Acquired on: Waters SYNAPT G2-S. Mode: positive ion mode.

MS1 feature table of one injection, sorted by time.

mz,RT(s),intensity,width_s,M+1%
413.265,413,4.6e3,103,-
301.180,413,3.2e3,17,-
354.134,413,2.6e3,20,-
328.248,417,8.2e4,13,21
415.193,417,3.7e4,24,-
317.174,417,9.7e3,17,-
261.110,417,4.3e3,25,21
519.219,417,4.1e3,17,-
455.223,417,3.1e3,17,-
303.195,417,3.1e3,17,-
489.244,422,1.1e5,22,-
255.210,422,7.4e4,13,-
340.248,422,2.5e4,17,-
467.151,422,2.1e4,17,-
273.221,422,2.0e4,34,-
413.177,422,8.0e3,17,-
199.148,422,4.9e3,25,-
215.179,422,4.5e3,17,-
165.091,422,4.4e3,17,-
384.273,422,4.2e3,17,-
145.102,422,3.1e3,17,-
173.133,422,3.1e3,29,-
371.257,425,6.0e3,33,-
414.299,430,6.8e4,15,26
339.267,430,3.5e3,15,-
382.259,430,3.1e3,17,-
342.263,434,2.7e4,17,-
355.263,434,2.6e4,17,24
373.273,434,9.9e3,20,-
443.224,434,5.6e3,20,-
412.284,434,4.9e3,28,-
512.266,434,3.8e3,25,-
279.232,434,3.5e3,17,-
288.290,437,3.9e3,17,-
455.225,437,3.2e3,15,-
240.233,442,1.6e4,17,-
357.278,442,8.3e3,25,30
591.312,442,7.4e3,12,36
271.187,442,2.7e3,13,-
319.190,445,4.5e3,33,-
301.179,445,4.2e3,32,-
249.185,445,3.1e3,21,-
369.283,445,2.8e3,21,-
416.315,450,3.5e4,16,-
231.138,454,2.7e3,20,-
242.284,462,1.0e4,16,-
350.254,462,2.7e3,25,-
258.279,473,1.2e4,20,-
100.957,478,2.9e3,141,-
337.235,482,5.2e3,16,-
307.188,486,5.8e3,15,-
337.104,486,2.8e3,16,-
359.240,490,4.3e4,12,18
332.331,490,5.4e3,16,-
139.988,510,5.5e3,158,-
115.965,510,2.9e3,129,-
289.153,510,2.8e3,16,-
365.135,518,2.8e4,16,20
335.218,518,5.5e3,16,19
381.109,518,2.7e3,16,-
421.231,521,1.7e4,12,-
269.208,521,7.7e3,28,-
313.234,521,4.4e3,20,-
395.238,521,2.9e3,15,-
335.125,526,8.9e3,20,24
351.099,526,5.4e3,17,19
301.141,530,6.0e4,17,-
149.024,530,3.0e3,17,-
283.224,543,1.1e4,24,-
327.250,543,9.4e3,15,-
551.352,543,3.4e3,12,-
228.232,543,3.1e3,15,-
331.224,546,1.3e4,17,-
375.250,546,9.6e3,17,23
463.301,546,6.7e3,17,-
350.266,546,4.5e3,15,-
309.203,550,8.0e3,15,-
363.250,550,4.5e3,20,-
297.240,554,1.5e4,25,21
341.266,563,1.5e4,21,18
385.291,563,7.8e3,21,17
429.317,563,4.1e3,28,-
311.255,571,7.5e4,17,17
327.228,571,5.1e3,25,-
184.889,571,3.3e3,85,-
256.263,575,2.9e4,12,-
355.281,575,2.9e4,20,22
170.097,575,1.0e4,242,19
399.306,578,1.1e4,15,-
443.332,578,6.9e3,15,-
337.234,578,6.4e3,15,-
270.278,578,5.6e3,12,-
487.359,578,3.4e3,12,-
325.271,586,2.1e4,12,-
171.149,586,2.9e3,262,-
550.626,591,2.0e4,13,-
369.297,591,4.8e3,20,32
413.322,595,5.1e3,17,-
457.349,595,5.0e3,20,-
229.141,599,5.1e3,245,-
173.079,603,7.8e3,245,-
383.312,615,4.0e3,20,-
471.364,615,3.1e3,25,-
311.126,623,3.2e3,20,-
217.105,628,6.3e3,249,13
393.297,634,2.5e4,15,-
413.265,634,1.4e4,15,22
429.239,634,7.4e3,15,28
441.353,634,2.7e3,15,-
215.125,647,3.8e3,245,-
338.341,651,4.9e3,20,-
684.200,659,7.0e3,16,55
441.296,659,4.7e3,25,31
457.270,659,3.5e3,25,30
610.182,675,1.7e4,16,61
685.433,707,4.3e3,20,-
663.451,707,3.5e3,12,-
279.093,735,2.8e3,245,-
125.083,747,2.9e3,240,-
536.163,775,7.6e3,23,-
557.093,775,5.0e3,15,40
124.087,788,1.2e4,237,-
273.167,788,2.9e3,245,-
102.128,791,4.5e3,17,-
103.956,791,3.5e3,237,-
128.144,796,4.0e3,15,-
232.896,796,2.8e3,25,-
158.964,800,8.1e3,28,-
230.140,800,5.7e3,20,-
194.118,800,4.4e3,20,-
158.097,800,3.0e3,85,-
101.950,808,4.2e3,13,-
108.962,808,3.1e3,21,-
133.929,811,4.9e3,16,-
113.964,824,2.2e4,44,-
141.959,824,4.1e3,49,-
137.988,831,1.8e4,43,8
142.967,831,3.2e3,43,-
